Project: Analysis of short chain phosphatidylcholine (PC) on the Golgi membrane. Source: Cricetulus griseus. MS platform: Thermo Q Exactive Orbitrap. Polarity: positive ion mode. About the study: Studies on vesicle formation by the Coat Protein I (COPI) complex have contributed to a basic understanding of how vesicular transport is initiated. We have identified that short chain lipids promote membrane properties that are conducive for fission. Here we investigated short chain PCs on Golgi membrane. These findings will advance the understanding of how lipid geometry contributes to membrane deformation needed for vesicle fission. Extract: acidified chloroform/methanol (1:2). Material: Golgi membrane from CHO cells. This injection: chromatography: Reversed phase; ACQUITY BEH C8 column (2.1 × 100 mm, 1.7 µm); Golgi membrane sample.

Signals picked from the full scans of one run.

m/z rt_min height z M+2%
524.5767 19.72 8.9e5 1 -
906.7302 19.72 7.7e5 1 -
944.7398 19.72 7.7e5 1 -
722.6295 19.72 7.5e5 - -
652.6233 19.72 5.0e5 1 -
915.6395 19.72 5.0e5 - -
451.4873 19.72 4.5e5 - -
760.6478 19.72 4.4e5 - -
524.5193 19.72 4.2e5 - -
638.6413 19.74 2.2e6 1 -
850.7043 19.74 1.6e6 1 35
519.4070 19.74 1.3e6 3 -
720.6511 19.74 7.3e5 - -
779.1082 19.74 6.6e5 - -
893.6565 19.74 6.3e5 1 -
584.6343 19.74 6.3e5 - -
515.5188 19.74 5.0e5 - -
505.4981 19.74 4.6e5 - -
843.7322 19.77 3.4e6 1 -
519.5503 19.77 1.1e6 - -
881.6538 19.77 8.6e5 1 -
698.6423 19.77 6.9e5 - -
368.2335 19.77 6.7e5 - -
879.6799 19.77 5.4e5 - -
543.5141 19.77 5.0e5 - -
671.6727 19.77 4.7e5 - -
571.5440 19.77 3.8e5 - -
658.6496 19.79 5.1e6 1 13
540.5353 19.79 4.2e6 1 -
676.6608 19.79 3.3e6 1 -
284.2944 19.79 2.9e6 1 -
256.2631 19.79 2.3e6 - -
825.4853 19.79 2.2e6 - -
688.5994 19.79 2.1e6 1 -
589.5920 19.79 1.6e6 - -
830.6625 19.79 1.4e6 1 -
845.7177 19.79 8.0e5 - -
596.5984 19.79 6.3e5 - -
569.5297 19.79 5.0e5 - -
605.5863 19.79 4.9e5 - -
